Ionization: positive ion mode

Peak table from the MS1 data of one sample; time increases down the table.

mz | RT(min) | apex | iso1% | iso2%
83.058 | 11.37 | 2.4e4 | - | -
106.050 | 11.37 | 1.8e4 | - | -
104.071 | 11.40 | 3.2e5 | - | -
486.063 | 11.40 | 9.1e4 | - | -
156.991 | 11.40 | 4.5e4 | - | -
270.148 | 11.40 | 4.2e4 | - | -
153.091 | 11.40 | 3.4e4 | - | -
141.091 | 11.40 | 2.7e4 | - | -
256.154 | 11.40 | 2.5e4 | - | -
542.059 | 11.40 | 2.4e4 | - | -
138.030 | 11.40 | 2.1e4 | - | -
155.081 | 11.40 | 1.9e4 | - | -
114.092 | 11.43 | 6.4e5 | - | -
74.097 | 11.43 | 5.9e5 | - | -
252.072 | 11.43 | 8.0e4 | - | -
927.153 | 11.43 | 6.3e4 | - | -
155.107 | 11.43 | 5.4e4 | - | -
82.049 | 11.43 | 4.2e4 | - | -
714.891 | 11.43 | 3.1e4 | - | -
139.086 | 11.43 | 2.9e4 | - | -
267.159 | 11.43 | 2.6e4 | - | -
125.090 | 11.43 | 2.4e4 | - | -
255.159 | 11.43 | 1.9e4 | - | -
84.081 | 11.47 | 3.5e5 | - | -
819.048 | 11.47 | 8.6e4 | - | -
744.861 | 11.47 | 6.9e4 | - | -
290.170 | 11.47 | 4.6e4 | - | -
158.081 | 11.47 | 3.1e4 | - | -
249.206 | 11.47 | 2.8e4 | - | -
168.138 | 11.47 | 2.6e4 | - | -
118.091 | 11.47 | 2.6e4 | - | -
115.050 | 11.47 | 2.3e4 | - | -
218.110 | 11.47 | 2.3e4 | - | -
306.075 | 11.50 | 1.9e5 | - | -
610.186 | 11.50 | 1.8e5 | - | -
744.680 | 11.50 | 1.1e5 | - | -
744.953 | 11.50 | 5.5e4 | - | -
256.175 | 11.50 | 4.3e4 | - | -
132.077 | 11.50 | 3.7e4 | - | -
126.066 | 11.50 | 3.5e4 | - | -
205.199 | 11.50 | 3.3e4 | - | -
123.117 | 11.50 | 3.1e4 | - | -
214.143 | 11.50 | 2.7e4 | - | -
149.115 | 11.53 | 1.9e5 | - | -
129.077 | 11.53 | 1.5e5 | - | -
247.178 | 11.53 | 1.3e5 | - | -
198.711 | 11.53 | 9.3e4 | - | -
909.827 | 11.53 | 7.1e4 | - | -
155.118 | 11.53 | 5.6e4 | - | -
136.087 | 11.53 | 5.3e4 | - | -
114.092 | 11.56 | 7.3e5 | - | -
325.160 | 11.56 | 2.2e5 | - | -
117.102 | 11.56 | 1.9e5 | - | -
194.084 | 11.56 | 1.8e5 | - | -
100.076 | 11.56 | 1.4e5 | - | -
113.071 | 11.56 | 9.5e4 | - | -
295.149 | 11.56 | 6.7e4 | - | -
424.101 | 11.60 | 6.0e5 | 27 | -
132.102 | 11.60 | 5.0e5 | - | -
99.092 | 11.60 | 2.2e5 | - | -
102.092 | 11.60 | 2.2e5 | - | -
101.108 | 11.60 | 2.0e5 | - | -
714.808 | 11.60 | 1.5e5 | - | -
123.594 | 11.60 | 9.9e4 | - | -
166.086 | 11.60 | 7.4e4 | - | -
213.094 | 11.60 | 7.0e4 | - | -
745.040 | 11.60 | 6.6e4 | - | -
147.108 | 11.62 | 7.0e5 | - | -
122.097 | 11.62 | 6.8e5 | - | -
130.081 | 11.62 | 2.7e5 | - | -
857.370 | 11.62 | 2.5e5 | - | -
147.103 | 11.62 | 2.1e5 | - | -
146.968 | 11.62 | 1.8e5 | - | -
112.076 | 11.62 | 1.8e5 | - | -
174.124 | 11.62 | 1.7e5 | - | -
147.124 | 11.62 | 1.7e5 | - | -
714.558 | 11.62 | 1.6e5 | - | -
466.112 | 11.62 | 1.5e5 | - | -
147.099 | 11.62 | 1.4e5 | - | -
147.132 | 11.62 | 1.1e5 | - | -
192.099 | 11.62 | 1.1e5 | - | -
570.206 | 11.62 | 1.0e5 | - | -
779.882 | 11.62 | 1.0e5 | - | -
178.122 | 11.62 | 7.5e4 | - | -
129.966 | 11.62 | 7.1e4 | - | -
251.135 | 11.62 | 7.0e4 | - | -
123.092 | 11.62 | 5.5e4 | - | -
130.065 | 11.62 | 5.3e4 | - | -
198.209 | 11.65 | 3.4e5 | - | -
309.165 | 11.65 | 2.8e5 | - | -
714.725 | 11.65 | 1.9e5 | - | -
151.096 | 11.65 | 1.9e5 | - | -
779.426 | 11.65 | 1.9e5 | - | -
857.169 | 11.65 | 1.5e5 | 87 | -
857.268 | 11.65 | 1.4e5 | 68 | -
146.165 | 11.65 | 9.3e4 | - | -
173.092 | 11.65 | 8.1e4 | - | -
267.112 | 11.65 | 6.7e4 | - | -
74.024 | 11.65 | 6.3e4 | - | -
152.082 | 11.65 | 5.3e4 | - | -
290.159 | 11.65 | 4.7e4 | - | -
81.045 | 11.68 | 5.4e5 | - | -
293.218 | 11.68 | 4.9e5 | 13 | -
154.044 | 11.68 | 2.7e5 | - | -
147.122 | 11.68 | 2.2e5 | - | -
857.469 | 11.68 | 1.8e5 | - | -
146.970 | 11.68 | 1.5e5 | - | -
952.408 | 11.68 | 1.4e5 | - | -
952.520 | 11.68 | 9.7e4 | - | -
173.081 | 11.68 | 7.8e4 | - | -
130.095 | 11.68 | 7.3e4 | - | -
147.065 | 11.68 | 7.1e4 | - | -
153.050 | 11.68 | 6.8e4 | - | -
117.139 | 11.68 | 5.3e4 | - | -
74.097 | 11.70 | 7.1e5 | - | -
147.105 | 11.70 | 3.7e5 | - | -
952.634 | 11.70 | 2.6e5 | - | -
714.641 | 11.70 | 2.5e5 | 77 | -
130.082 | 11.70 | 2.4e5 | - | -
779.609 | 11.70 | 2.3e5 | - | -
131.083 | 11.70 | 2.0e5 | - | -
147.256 | 11.70 | 1.9e5 | - | -
128.071 | 11.70 | 1.6e5 | - | -
111.092 | 11.70 | 1.3e5 | - | -
147.092 | 11.70 | 1.2e5 | - | -
147.129 | 11.70 | 1.0e5 | - | -
169.133 | 11.70 | 8.0e4 | - | -
84.078 | 11.70 | 6.6e4 | - | -
168.069 | 11.70 | 6.1e4 | - | -
147.086 | 11.70 | 5.1e4 | - | -
133.134 | 11.70 | 5.0e4 | - | -
282.279 | 11.70 | 4.3e4 | - | -
97.040 | 11.73 | 3.4e5 | - | -
779.790 | 11.73 | 2.6e5 | - | -
779.335 | 11.73 | 2.1e5 | - | -
169.095 | 11.73 | 1.3e5 | - | -
127.087 | 11.73 | 7.8e4 | - | -
257.153 | 11.73 | 7.5e4 | - | -
133.105 | 11.73 | 3.8e4 | - | -
120.102 | 11.76 | 5.4e5 | - | -
141.113 | 11.76 | 3.2e5 | - | -
139.123 | 11.76 | 8.5e4 | - | -
194.118 | 11.76 | 7.8e4 | - | -
127.123 | 11.76 | 7.2e4 | - | -
191.076 | 11.76 | 6.2e4 | - | -
779.518 | 11.79 | 3.4e5 | - | -
779.700 | 11.79 | 1.8e5 | - | -
139.075 | 11.79 | 1.1e5 | - | -
423.182 | 11.79 | 8.0e4 | - | -
271.143 | 11.79 | 5.6e4 | - | -
75.100 | 11.79 | 5.6e4 | - | -
143.118 | 11.79 | 4.4e4 | - | -
122.097 | 11.83 | 6.5e5 | - | -
151.086 | 11.83 | 6.2e4 | - | -
152.071 | 11.83 | 6.1e4 | - | -
136.022 | 11.83 | 4.8e4 | - | -
256.175 | 11.83 | 3.9e4 | - | -
189.159 | 11.83 | 2.7e4 | - | -
91.053 | 11.83 | 2.0e4 | - | -
114.092 | 11.86 | 6.8e5 | - | -
779.973 | 11.86 | 8.2e4 | - | -
156.102 | 11.86 | 3.7e4 | - | -
315.187 | 11.86 | 3.4e4 | - | -
124.039 | 11.86 | 3.2e4 | - | -
214.143 | 11.86 | 2.8e4 | - | -
598.067 | 11.89 | 9.9e4 | - | -
201.160 | 11.89 | 3.5e4 | - | -
155.070 | 11.89 | 3.5e4 | - | -
181.122 | 11.89 | 2.7e4 | - | -
166.046 | 11.89 | 2.4e4 | - | -
98.072 | 11.89 | 2.3e4 | - | -
153.066 | 11.89 | 2.0e4 | - | -
714.475 | 11.92 | 6.4e4 | - | -
142.086 | 11.92 | 3.0e4 | - | -
162.984 | 11.92 | 2.7e4 | - | -
715.142 | 11.96 | 4.0e4 | - | -
789.189 | 11.96 | 2.7e4 | - | -
123.085 | 11.96 | 2.6e4 | - | -
83.058 | 11.96 | 2.3e4 | - | -
112.087 | 12.00 | 4.3e5 | - | -
523.997 | 12.00 | 2.6e4 | - | -
111.067 | 12.00 | 2.2e4 | - | -
114.055 | 12.00 | 2.0e4 | - | -
81.045 | 12.03 | 4.8e5 | - | -
175.110 | 12.03 | 5.0e4 | - | -
499.079 | 12.03 | 3.8e4 | - | -
118.082 | 12.03 | 3.3e4 | - | -
175.126 | 12.03 | 3.2e4 | - | -
157.097 | 12.03 | 2.3e4 | - | -
91.055 | 12.03 | 1.9e4 | - | -
199.133 | 12.03 | 1.9e4 | - | -
613.159 | 12.03 | 1.8e4 | - | -
144.065 | 12.03 | 1.8e4 | - | -
386.206 | 12.06 | 7.0e4 | - | -
158.092 | 12.06 | 5.2e4 | - | -
186.149 | 12.06 | 2.9e4 | - | -
120.056 | 12.06 | 2.8e4 | - | -
176.116 | 12.10 | 3.9e5 | 7 | -
219.109 | 12.10 | 7.8e4 | - | -
279.093 | 12.10 | 1.6e4 | - | -
130.097 | 12.13 | 8.1e4 | - | -
175.111 | 12.13 | 4.4e4 | - | -
197.101 | 12.13 | 4.4e4 | - | -
138.055 | 12.13 | 1.7e4 | - | -
175.127 | 12.16 | 3.9e4 | - | -
118.090 | 12.16 | 2.6e4 | - | -
151.061 | 12.16 | 1.8e4 | - | -
123.040 | 12.20 | 2.1e5 | - | -
933.346 | 12.20 | 3.4e4 | - | -
188.092 | 12.20 | 1.8e4 | - | -
97.040 | 12.23 | 2.8e5 | - | -
313.175 | 12.23 | 2.2e4 | - | -
213.148 | 12.23 | 2.1e4 | - | -
239.127 | 12.23 | 2.0e4 | - | -
122.081 | 12.26 | 4.8e5 | - | -
89.071 | 12.26 | 3.3e4 | - | -
181.997 | 12.30 | 3.6e4 | - | -
183.017 | 12.30 | 2.1e4 | - | -
132.102 | 12.33 | 4.1e5 | - | -
141.113 | 12.33 | 2.5e5 | - | -
991.490 | 12.36 | 2.7e4 | - | -
881.826 | 12.36 | 2.7e4 | - | -
185.117 | 12.36 | 1.7e4 | - | -
112.087 | 12.40 | 4.0e5 | - | -
218.690 | 12.40 | 5.6e4 | - | -
195.113 | 12.40 | 1.7e4 | - | -
189.134 | 12.43 | 2.0e5 | 8 | -
125.038 | 12.43 | 3.8e4 | - | -
118.091 | 12.43 | 2.6e4 | - | -
115.076 | 12.43 | 1.8e4 | - | -
104.071 | 12.47 | 2.9e5 | - | -
126.022 | 12.47 | 1.7e4 | - | -
122.081 | 12.50 | 5.1e5 | - | -
158.986 | 12.50 | 2.4e4 | - | -
267.158 | 12.50 | 2.3e4 | - | -
163.123 | 12.50 | 2.0e4 | - | -
119.086 | 12.50 | 1.9e4 | - | -
190.131 | 12.50 | 1.6e4 | - | -
119.118 | 12.53 | 2.0e4 | - | -
218.188 | 12.57 | 2.2e5 | - | -
139.988 | 12.57 | 6.2e4 | - | -
156.991 | 12.57 | 5.7e4 | - | -
91.054 | 12.57 | 1.9e4 | - | -
252.163 | 12.60 | 4.8e4 | - | -
142.106 | 12.60 | 2.1e4 | - | -
165.990 | 12.60 | 1.9e4 | - | -
92.071 | 12.60 | 1.7e4 | - | -
227.175 | 12.60 | 1.7e4 | - | -
105.074 | 12.60 | 1.6e4 | - | -
435.368 | 12.64 | 4.3e4 | - | -
145.108 | 12.64 | 2.8e4 | - | -
933.464 | 12.64 | 2.4e4 | - | -
130.086 | 12.67 | 3.9e5 | - | -
182.023 | 12.67 | 1.8e4 | - | -
180.981 | 12.70 | 2.7e4 | - | -
193.002 | 12.74 | 2.0e5 | - | -
194.997 | 12.74 | 7.6e4 | - | -
209.013 | 12.74 | 6.7e4 | - | -
178.986 | 12.74 | 6.6e4 | - | -
167.118 | 12.74 | 1.9e4 | - | -
393.285 | 12.74 | 1.6e4 | - | -
207.017 | 12.77 | 1.8e5 | - | -
139.075 | 12.77 | 9.0e4 | - | -
186.952 | 12.77 | 3.4e4 | - | -
198.017 | 12.77 | 2.3e4 | - | -
84.081 | 12.81 | 1.4e5 | 8 | -
217.191 | 12.81 | 2.0e4 | - | -
181.014 | 12.84 | 5.2e4 | - | -
187.127 | 12.84 | 2.2e4 | - | -
95.086 | 12.84 | 1.6e4 | - | -
115.050 | 12.84 | 1.6e4 | - | -
118.082 | 12.88 | 2.8e4 | - | -
210.028 | 12.88 | 2.7e4 | - | -
200.968 | 12.88 | 2.6e4 | - | -
257.152 | 12.88 | 2.0e4 | - | -
991.744 | 12.91 | 3.5e4 | - | -
212.024 | 12.91 | 2.0e4 | - | -
122.081 | 12.94 | 4.6e5 | - | -
129.077 | 12.98 | 1.8e5 | - | -
84.081 | 12.98 | 1.6e5 | - | -
113.046 | 12.98 | 1.9e4 | - | -
132.077 | 13.01 | 2.8e4 | - | -
183.010 | 13.01 | 2.6e4 | - | -
118.091 | 13.01 | 2.4e4 | - | -
203.006 | 13.01 | 2.2e4 | - | -
212.105 | 13.05 | 1.8e4 | - | -
272.185 | 13.05 | 1.7e4 | - | -
112.087 | 13.08 | 4.3e5 | - | -
241.154 | 13.11 | 1.7e4 | - | -
228.123 | 13.18 | 2.1e4 | - | -
141.113 | 13.22 | 2.3e5 | - | -
428.275 | 13.22 | 3.2e4 | - | -
138.030 | 13.22 | 3.1e4 | - | -
881.546 | 13.22 | 2.4e4 | - | -
127.075 | 13.22 | 2.1e4 | - | -
218.984 | 13.22 | 1.9e4 | - | -
141.051 | 13.25 | 3.0e4 | - | -
118.090 | 13.28 | 2.8e4 | - | -
122.081 | 13.32 | 5.1e5 | - | -
203.183 | 13.32 | 1.6e4 | - | -
104.071 | 13.35 | 2.5e5 | - | -
140.082 | 13.35 | 2.5e4 | - | -
184.073 | 13.35 | 1.7e4 | - | -
133.086 | 13.42 | 2.2e4 | - | -
83.058 | 13.42 | 1.7e4 | - | -
118.082 | 13.45 | 3.0e4 | - | -
428.036 | 13.45 | 2.6e4 | - | -
122.071 | 13.45 | 2.0e4 | - | -
176.139 | 13.45 | 1.7e4 | - | -
195.113 | 13.49 | 1.8e4 | - | -
202.107 | 13.52 | 2.3e4 | - | -
216.123 | 13.52 | 2.0e4 | - | -
182.154 | 13.52 | 1.7e4 | - | -
260.185 | 13.59 | 1.7e4 | - | -
239.139 | 13.62 | 1.7e4 | - | -
123.040 | 13.69 | 2.2e5 | - | -
126.066 | 13.69 | 3.0e4 | - | -
91.054 | 13.69 | 1.7e4 | - | -
164.067 | 13.72 | 2.4e5 | - | -
118.091 | 13.72 | 2.9e4 | - | -
213.112 | 13.72 | 2.0e4 | - | -
142.117 | 13.72 | 2.0e4 | - | -
272.185 | 13.72 | 1.9e4 | - | -
204.123 | 13.76 | 1.8e4 | - | -
112.087 | 13.79 | 4.7e5 | - | -
180.044 | 13.79 | 9.3e4 | - | -
169.097 | 13.79 | 2.3e4 | - | -
274.201 | 13.79 | 1.8e4 | - | -
100.040 | 13.83 | 3.7e4 | - | -
213.094 | 13.83 | 1.7e4 | - | -
127.075 | 13.83 | 1.6e4 | - | -
184.133 | 13.86 | 1.9e4 | - | -
97.992 | 13.89 | 3.5e4 | - | -
125.090 | 13.89 | 1.9e4 | - | -
160.133 | 13.89 | 1.6e4 | - | -
136.076 | 13.93 | 3.3e4 | - | -
246.133 | 13.93 | 2.7e4 | - | -
140.021 | 13.93 | 1.9e4 | - | -
91.054 | 13.93 | 1.7e4 | - | -
123.040 | 13.96 | 2.0e5 | - | -
244.201 | 13.96 | 2.8e4 | - | -
185.117 | 13.96 | 1.7e4 | - | -
218.110 | 13.99 | 3.2e4 | - | -
137.065 | 13.99 | 1.8e4 | - | -
139.018 | 14.10 | 3.4e5 | - | -
157.097 | 14.10 | 2.0e4 | - | -
285.180 | 14.10 | 1.8e4 | - | -
74.097 | 14.16 | 7.2e5 | - | -
139.075 | 14.16 | 9.8e4 | - | -
124.041 | 14.16 | 3.4e4 | - | -
144.065 | 14.16 | 2.1e4 | - | -
304.175 | 14.16 | 1.7e4 | - | -
112.087 | 14.20 | 4.6e5 | - | -
104.071 | 14.20 | 2.5e5 | - | -
199.144 | 14.20 | 1.3e5 | - | -
123.117 | 14.20 | 2.7e4 | - | -
182.117 | 14.20 | 1.7e4 | - | -
212.105 | 14.23 | 1.8e4 | - | -
176.092 | 14.23 | 1.7e4 | - | -
257.932 | 14.27 | 8.5e4 | - | -
124.112 | 14.27 | 2.7e4 | - | -
171.101 | 14.27 | 2.4e4 | - | -
127.075 | 14.27 | 1.9e4 | - | -
91.055 | 14.33 | 2.3e4 | - | -
276.180 | 14.33 | 1.7e4 | - | -
112.087 | 14.36 | 3.8e5 | - | -
197.017 | 14.36 | 1.6e4 | - | -
113.108 | 14.40 | 2.2e5 | 10 | -
118.091 | 14.40 | 2.8e4 | - | -
139.086 | 14.40 | 2.7e4 | - | -
118.083 | 14.40 | 2.2e4 | - | -
158.986 | 14.40 | 2.1e4 | - | -
182.165 | 14.40 | 1.7e4 | - | -
241.143 | 14.40 | 1.7e4 | - | -
154.990 | 14.43 | 4.1e4 | - | -
198.017 | 14.43 | 2.4e4 | - | -
98.097 | 14.43 | 1.6e4 | - | -
200.147 | 14.47 | 1.8e4 | - | -
141.983 | 14.50 | 2.0e4 | - | -
279.093 | 14.50 | 1.9e4 | - | -
153.102 | 14.50 | 1.7e4 | - | -
183.017 | 14.53 | 1.8e4 | - | -
169.122 | 14.57 | 1.7e4 | - | -
200.968 | 14.60 | 3.4e4 | - | -
210.028 | 14.60 | 2.5e4 | - | -
149.084 | 14.60 | 1.8e4 | - | -
253.179 | 14.60 | 1.8e4 | - | -
235.137 | 14.60 | 1.6e4 | - | -
337.898 | 14.60 | 1.6e4 | - | -
183.010 | 14.63 | 1.8e4 | - | -
188.948 | 14.63 | 1.6e4 | - | -
127.061 | 14.67 | 1.1e5 | - | -
217.191 | 14.67 | 2.5e4 | - | -
74.072 | 14.67 | 2.5e4 | - | -
180.981 | 14.67 | 2.2e4 | - | -
239.127 | 14.70 | 1.9e4 | - | -
140.071 | 14.70 | 1.7e4 | - | -
122.097 | 14.73 | 6.2e5 | - | -
104.071 | 14.73 | 2.2e5 | - | -
74.097 | 14.77 | 7.2e5 | - | -
